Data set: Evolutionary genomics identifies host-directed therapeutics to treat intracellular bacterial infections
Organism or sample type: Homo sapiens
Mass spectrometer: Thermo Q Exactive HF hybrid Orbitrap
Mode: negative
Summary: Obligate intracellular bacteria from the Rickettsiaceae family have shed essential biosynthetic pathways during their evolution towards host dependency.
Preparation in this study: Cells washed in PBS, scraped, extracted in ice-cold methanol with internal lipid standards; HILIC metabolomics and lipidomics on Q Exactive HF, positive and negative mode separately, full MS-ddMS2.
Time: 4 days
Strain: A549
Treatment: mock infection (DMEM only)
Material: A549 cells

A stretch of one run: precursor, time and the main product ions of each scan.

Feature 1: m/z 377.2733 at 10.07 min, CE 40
51.846(490); 53.807(488); 61.987(599); 78.156(478); 88.657(517); 101.878(523); 113.786(477); 187.435(568); 187.484(480); 301.778(999)

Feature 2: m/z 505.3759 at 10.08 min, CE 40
59.013(999); 301.781(71); 445.355(80)

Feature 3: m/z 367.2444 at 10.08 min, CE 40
52.905(247); 255.042(249); 301.778(999); 301.820(515)

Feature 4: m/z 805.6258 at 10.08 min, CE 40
112.089(161); 190.132(177); 219.040(202); 301.800(219); 627.525(999); 759.621(327)

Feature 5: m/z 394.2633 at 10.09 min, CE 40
50.075(145); 59.013(317); 61.987(999); 301.795(440); 309.173(197); 312.174(208)

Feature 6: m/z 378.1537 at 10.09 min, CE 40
61.987(999); 73.096(149); 104.118(154); 220.145(206); 221.155(412); 236.106(369); 293.177(370); 301.803(186); 333.203(157); 378.154(539)

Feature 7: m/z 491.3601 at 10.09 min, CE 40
80.921(519); 112.044(593); 171.936(479); 172.892(625); 214.940(500); 289.855(489); 301.791(999); 307.249(469); 309.714(500); 348.364(565); 391.236(768)

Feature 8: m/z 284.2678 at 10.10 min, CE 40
61.987(73); 142.031(39); 284.267(999)

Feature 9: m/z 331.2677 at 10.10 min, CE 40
60.974(68); 76.969(72); 97.108(64); 295.247(129); 301.797(115); 313.257(260); 331.268(999)

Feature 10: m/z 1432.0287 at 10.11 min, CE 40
106.931(51); 152.995(517); 255.233(653); 281.249(467); 282.254(63); 283.264(533); 308.358(61); 341.212(63); 391.226(79); 673.486(347); 701.518(274); 735.284(52); 1432.027(999)

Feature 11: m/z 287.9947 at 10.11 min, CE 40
59.013(999); 79.105(45); 203.974(91); 227.973(62)

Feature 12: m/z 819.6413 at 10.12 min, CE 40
59.012(110); 103.125(74); 114.082(77); 301.794(217); 325.330(85); 627.520(999); 759.615(516)

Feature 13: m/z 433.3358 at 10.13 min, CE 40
59.013(999); 95.871(96); 110.124(106); 254.950(102); 281.755(107); 301.793(606)

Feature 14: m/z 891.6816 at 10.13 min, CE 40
301.794(999); 608.269(124); 699.564(423); 741.604(237); 831.660(368)

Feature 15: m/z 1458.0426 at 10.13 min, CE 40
152.995(453); 255.233(72); 281.248(899); 282.250(65); 283.264(359); 285.354(53); 301.790(308); 417.243(123); 419.255(118); 435.262(52); 699.497(314); 701.512(338); 835.487(60); 1141.224(52); 1175.870(65); 1458.040(999)

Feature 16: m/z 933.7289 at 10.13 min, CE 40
108.129(142); 293.934(157); 415.296(135); 529.472(182); 741.611(999); 873.702(261)

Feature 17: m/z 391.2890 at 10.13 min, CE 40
59.013(999)

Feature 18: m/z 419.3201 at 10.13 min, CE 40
59.013(794); 89.099(200); 91.982(215); 124.128(233); 255.232(276); 282.085(226); 301.786(999)

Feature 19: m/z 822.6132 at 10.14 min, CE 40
61.987(999); 96.987(47); 301.791(82); 303.281(52)

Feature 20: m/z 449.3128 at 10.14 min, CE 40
145.941(476); 212.821(502); 301.774(612); 301.809(999)

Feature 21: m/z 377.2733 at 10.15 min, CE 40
76.005(526); 82.087(465); 269.861(526); 301.792(999); 366.263(520)

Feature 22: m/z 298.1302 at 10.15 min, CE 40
51.042(55); 60.974(408); 61.987(70); 164.017(60); 166.033(160); 184.015(73); 184.043(999)

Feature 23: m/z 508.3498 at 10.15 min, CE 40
52.899(389); 59.013(615); 61.987(999); 177.207(493); 179.869(367); 202.034(469); 301.797(561); 369.138(502); 441.490(457)

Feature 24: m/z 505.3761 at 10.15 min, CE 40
59.013(999); 301.808(49); 445.355(64)

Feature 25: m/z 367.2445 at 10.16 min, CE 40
59.013(349); 94.006(331); 117.116(326); 301.765(445); 301.801(999)

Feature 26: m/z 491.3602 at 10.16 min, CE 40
51.018(335); 222.244(290); 301.782(999); 363.966(317)

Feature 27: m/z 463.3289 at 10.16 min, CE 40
59.013(999); 301.795(64)

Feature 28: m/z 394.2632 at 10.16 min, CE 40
59.013(242); 61.987(999); 152.930(145); 214.041(135); 240.969(140); 301.783(238); 312.172(257)

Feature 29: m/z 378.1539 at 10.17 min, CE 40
61.987(999); 151.131(173); 184.039(171); 220.146(234); 221.154(447); 236.106(298); 282.183(227); 293.177(294); 301.808(241); 378.153(457)

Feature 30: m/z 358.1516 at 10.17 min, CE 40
59.013(999); 66.916(139); 75.094(128); 96.914(140); 122.022(139); 184.043(583); 185.129(155); 281.259(141); 298.130(380); 301.781(195)

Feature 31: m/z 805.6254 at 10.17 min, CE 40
110.990(216); 265.840(240); 301.800(347); 379.858(220); 627.519(999); 759.620(641)

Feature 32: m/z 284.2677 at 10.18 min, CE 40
61.987(73); 72.958(36); 91.958(39); 101.031(34); 176.034(36); 284.268(999)

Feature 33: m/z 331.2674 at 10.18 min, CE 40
77.879(57); 165.170(59); 295.246(146); 301.777(262); 301.819(112); 313.258(256); 331.267(999)

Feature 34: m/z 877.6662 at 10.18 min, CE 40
325.973(570); 382.405(560); 414.415(747); 699.566(999); 741.608(991)

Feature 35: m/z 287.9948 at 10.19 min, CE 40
59.013(999); 81.966(53); 134.873(53); 223.752(53)

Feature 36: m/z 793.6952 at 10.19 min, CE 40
58.986(97); 59.013(999); 76.298(104); 77.472(118); 79.490(96); 127.656(109); 130.729(102); 157.730(109); 359.623(99)

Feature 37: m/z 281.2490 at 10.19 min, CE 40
116.971(7); 281.249(999)

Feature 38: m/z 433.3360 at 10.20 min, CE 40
59.013(999); 86.011(126); 123.010(104); 175.877(125); 241.010(116); 301.788(606)

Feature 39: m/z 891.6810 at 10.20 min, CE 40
97.052(225); 124.131(229); 270.082(228); 301.798(999); 370.292(223); 449.442(229); 699.568(967); 741.613(449); 831.667(507)

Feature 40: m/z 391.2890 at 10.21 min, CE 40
59.013(999)
